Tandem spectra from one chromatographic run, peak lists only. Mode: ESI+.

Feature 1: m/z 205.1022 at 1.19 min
170.062 182
146.062 606
144.082 354
143.075 566
142.067 275
132.084 182
130.067 348
118.067 999
117.061 265
115.056 468

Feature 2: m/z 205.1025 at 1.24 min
170.063 176
146.062 603
144.081 365
143.075 618
142.068 338
132.083 282
130.067 285
118.067 999
117.061 374
115.058 409

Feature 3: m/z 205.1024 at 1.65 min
170.063 181
146.062 599
144.082 394
143.074 676
142.068 331
132.084 243
130.066 275
118.068 999
117.061 329
115.057 580

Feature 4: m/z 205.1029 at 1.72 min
170.063 206
146.063 641
144.082 424
143.074 701
142.068 395
132.083 300
130.068 307
118.068 999
117.062 368
115.057 547

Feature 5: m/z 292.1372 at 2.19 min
189.074 134
188.072 999
170.064 139
159.094 141
146.063 573
144.080 160
136.078 174
130.068 164
119.056 64
118.068 143

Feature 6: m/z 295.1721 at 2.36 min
137.083 125
136.079 999
120.079 37
119.052 454
118.067 58
107.053 31
92.059 32
91.055 194

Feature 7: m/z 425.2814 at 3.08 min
310.216 121
215.141 95
212.151 101
211.147 999
198.133 73
197.132 390
183.152 435
170.139 62
169.136 410
116.072 115

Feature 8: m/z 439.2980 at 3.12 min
327.213 111
326.210 502
230.160 121
229.158 999
211.148 152
195.116 33
183.153 131

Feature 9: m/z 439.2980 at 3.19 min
327.213 93
326.210 572
230.160 123
229.158 999
211.147 235
183.152 168
126.058 30
98.062 32

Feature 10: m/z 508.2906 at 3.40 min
365.220 163
337.224 405
252.137 156
244.168 531
230.159 144
229.157 999
217.136 322
183.152 225
155.085 314
136.078 419

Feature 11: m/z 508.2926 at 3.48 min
365.221 370
337.224 760
252.138 360
244.168 999
233.132 298
229.156 348
217.137 666
183.152 340
155.084 626
136.079 420

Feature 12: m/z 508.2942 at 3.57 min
365.220 517
338.228 267
337.226 996
252.137 389
244.167 999
233.131 323
217.137 669
183.152 314
155.085 614
136.078 489

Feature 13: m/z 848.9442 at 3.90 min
684.346 108
530.785 64
488.245 54
474.210 120
363.177 41
342.189 194
341.185 999
245.131 56
244.132 334
226.129 40

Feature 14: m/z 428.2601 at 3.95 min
397.246 486
369.253 188
298.178 999
296.198 530
280.166 276
263.140 656
199.112 685
197.133 456
171.116 429
169.136 336

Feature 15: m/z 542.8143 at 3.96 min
361.198 82
360.193 405
331.163 97
298.179 113
296.198 209
264.145 160
263.141 999
230.117 276
197.132 245
169.135 148

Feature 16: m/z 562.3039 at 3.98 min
536.287 228
389.221 184
373.219 167
326.173 193
264.143 133
263.142 999
245.133 172
226.158 440
217.133 228
120.083 287

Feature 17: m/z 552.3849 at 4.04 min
342.240 31
324.230 57
306.219 40
230.159 114
229.159 999
212.150 53
211.147 424
183.152 185

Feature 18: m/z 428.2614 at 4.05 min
397.243 639
369.252 157
298.178 999
296.197 502
280.167 337
263.140 594
199.112 460
197.132 429
171.115 280
169.136 235

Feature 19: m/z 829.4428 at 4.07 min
673.339 121
526.268 100
434.203 210
395.230 99
342.189 173
341.184 999
323.174 81
244.132 370
226.122 224
209.095 96

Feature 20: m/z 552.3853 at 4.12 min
342.241 38
324.229 64
306.220 49
230.160 132
229.158 999
212.149 56
211.147 393
183.152 184

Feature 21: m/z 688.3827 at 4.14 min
438.207 167
437.203 717
409.208 727
339.143 192
338.137 919
241.086 137
197.132 339
169.136 999
155.083 214
116.075 156

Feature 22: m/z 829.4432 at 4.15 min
673.337 103
526.271 96
434.203 182
406.209 91
395.232 103
342.186 176
341.184 999
244.132 434
226.122 206
209.095 88

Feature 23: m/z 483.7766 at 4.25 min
409.209 287
395.267 305
381.215 253
360.194 323
310.142 265
296.199 740
264.142 213
263.141 999
197.132 605
169.136 574

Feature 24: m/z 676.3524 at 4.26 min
389.220 89
376.170 134
326.173 97
264.145 138
263.142 999
226.156 257
217.136 165
209.096 90
181.101 77
129.105 78

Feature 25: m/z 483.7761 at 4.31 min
409.208 252
395.265 303
393.249 217
381.215 235
360.193 471
296.199 930
292.128 197
263.141 999
197.132 664
169.136 412

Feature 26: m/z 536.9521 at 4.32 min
389.201 175
306.220 170
263.142 999
245.130 215
240.137 215
226.157 526
217.136 343
169.136 210
129.106 291
120.083 249

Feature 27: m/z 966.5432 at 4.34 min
509.281 63
508.276 202
480.282 63
410.211 45
409.209 210
381.215 69
361.197 239
360.194 999
263.141 204
169.137 43

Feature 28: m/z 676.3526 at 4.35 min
389.220 113
376.175 164
326.176 136
264.147 251
263.143 999
226.157 228
217.137 148
201.111 113
181.097 106
120.083 113

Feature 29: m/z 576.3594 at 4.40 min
405.232 429
404.730 822
391.231 492
390.732 999
356.200 312
342.207 427
231.173 331
211.147 252
183.152 266
155.084 273

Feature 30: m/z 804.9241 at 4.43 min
389.195 107
371.180 73
361.194 76
360.193 121
264.144 189
263.142 999
240.138 74
226.157 97
209.094 96
197.132 75

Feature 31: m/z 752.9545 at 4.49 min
751.438 38
638.353 47
409.244 38
362.199 42
361.198 224
360.194 999
308.201 41
264.144 102
263.142 621
211.148 43

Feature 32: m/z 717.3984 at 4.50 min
584.326 154
583.325 262
508.277 288
455.268 182
409.209 629
381.214 310
342.182 179
310.143 284
245.117 999
169.136 167

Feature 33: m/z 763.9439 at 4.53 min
708.400 66
707.896 135
707.394 144
361.195 284
360.194 999
308.200 66
264.143 70
263.141 548
211.146 186
183.154 95

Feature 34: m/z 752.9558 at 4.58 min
751.437 41
638.349 42
537.305 49
361.197 225
360.194 999
308.201 50
264.145 101
263.142 645
211.147 51
197.132 36

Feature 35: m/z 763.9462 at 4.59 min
708.399 68
707.896 120
707.401 151
361.196 242
360.193 999
308.198 64
264.142 80
263.141 531
211.147 162
183.151 109

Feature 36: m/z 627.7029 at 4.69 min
421.175 341
293.136 154
292.133 999
275.106 283
258.101 247
231.173 428
197.132 229
181.098 617
169.136 278
136.079 833

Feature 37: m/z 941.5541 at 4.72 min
441.307 372
421.172 639
293.133 163
292.131 999
258.109 145
231.174 186
211.147 157
197.132 150
181.099 246
136.078 331

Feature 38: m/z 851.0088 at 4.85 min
550.287 229
441.308 308
438.207 213
437.205 999
409.210 587
338.138 456
231.174 374
211.148 287
183.152 158
169.137 388

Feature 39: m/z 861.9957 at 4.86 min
861.990 999
550.287 143
441.304 163
437.204 470
409.209 315
338.138 268
231.174 355
211.148 201
183.152 133
169.136 360

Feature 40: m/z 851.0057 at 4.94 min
550.287 227
441.308 330
438.207 234
437.204 999
409.209 548
338.138 473
324.230 158
231.173 413
211.147 177
169.136 340

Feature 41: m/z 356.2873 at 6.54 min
311.278 205
310.276 999
188.095 33
143.089 49
142.088 450
98.064 31
96.083 165

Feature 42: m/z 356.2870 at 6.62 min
356.285 39
311.278 272
310.275 999
142.088 321
124.075 45
98.062 31
96.082 90

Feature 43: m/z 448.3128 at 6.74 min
404.309 51
403.304 319
402.301 999
262.111 107
235.118 98
234.114 582
216.104 112
188.107 59
135.069 64
107.050 60

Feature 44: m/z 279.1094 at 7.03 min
223.077 221
205.075 203
195.082 571
194.074 206
179.086 237
178.079 830
177.072 574
167.088 999
165.072 291
152.064 257

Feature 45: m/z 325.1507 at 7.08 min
224.081 224
223.077 945
205.072 303
196.087 142
195.082 999
179.086 398
178.078 552
177.072 310
167.088 881
165.073 135

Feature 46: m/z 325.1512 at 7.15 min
233.063 231
223.077 680
205.069 766
195.082 757
194.076 185
179.086 309
178.079 512
177.072 411
167.087 999
165.072 187

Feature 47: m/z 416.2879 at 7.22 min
416.284 127
372.279 68
371.282 206
370.279 999
322.277 81
202.091 365
184.081 109
182.084 188
154.086 108
108.084 91

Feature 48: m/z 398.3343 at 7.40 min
353.326 243
352.323 999
230.140 35
212.130 47
185.138 39
184.135 272
166.124 37
138.130 104
128.072 31
98.061 37

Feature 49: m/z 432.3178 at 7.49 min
432.313 88
388.312 35
387.310 247
386.306 999
264.126 39
246.114 85
219.124 61
218.121 520
200.110 141
172.114 136

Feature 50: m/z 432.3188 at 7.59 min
388.313 36
387.311 228
386.307 999
264.126 39
246.116 76
219.124 52
218.121 472
200.110 128
172.115 110

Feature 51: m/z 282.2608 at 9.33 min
212.142 35
211.138 282
210.131 169
135.103 135
134.099 999
106.067 58

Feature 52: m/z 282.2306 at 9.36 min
211.138 229
210.131 158
135.101 74
134.098 999

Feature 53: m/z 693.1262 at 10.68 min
693.117 999
552.506 26
551.497 72
550.486 49
549.486 80
421.994 22
420.994 23
402.982 22
299.066 25
225.050 19

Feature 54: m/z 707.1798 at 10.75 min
361.029 501
358.068 436
357.068 999
356.070 590
355.070 883
301.062 718
300.064 422
299.067 614
285.011 563
223.065 594

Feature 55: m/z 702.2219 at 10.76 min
359.031 411
357.068 174
356.071 342
355.070 999
341.017 238
299.064 495
285.013 420
281.054 178
225.045 285
223.066 364

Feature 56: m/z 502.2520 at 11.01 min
499.273 53
232.064 55
231.068 161
230.065 999
228.052 113
197.086 113

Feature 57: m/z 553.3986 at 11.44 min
315.182 55
314.187 142
313.183 999
263.201 48

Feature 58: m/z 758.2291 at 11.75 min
415.036 333
359.029 624
355.070 746
341.020 257
300.064 306
299.064 999
281.052 495
239.095 400
225.045 412
167.058 229

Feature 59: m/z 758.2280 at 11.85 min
415.033 389
359.029 577
355.069 501
341.022 223
300.063 380
299.065 999
281.054 366
239.098 424
225.045 323
167.060 259

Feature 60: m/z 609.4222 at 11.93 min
609.414 999
441.233 34
369.209 44

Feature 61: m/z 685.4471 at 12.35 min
685.439 999

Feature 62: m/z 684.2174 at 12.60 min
429.087 206
361.029 217
360.029 350
359.028 999
355.070 448
341.022 413
299.069 277
285.015 318
239.098 444
225.046 272

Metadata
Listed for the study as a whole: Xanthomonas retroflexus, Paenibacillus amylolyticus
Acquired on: microTOF LC
Preparation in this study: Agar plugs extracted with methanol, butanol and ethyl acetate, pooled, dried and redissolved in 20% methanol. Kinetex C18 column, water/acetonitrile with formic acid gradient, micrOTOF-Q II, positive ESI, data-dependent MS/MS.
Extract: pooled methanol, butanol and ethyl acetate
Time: 48 h
Medium: 50% tryptic soy agar
Data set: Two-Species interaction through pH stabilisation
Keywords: Metabolomics, Bacteria
Accession: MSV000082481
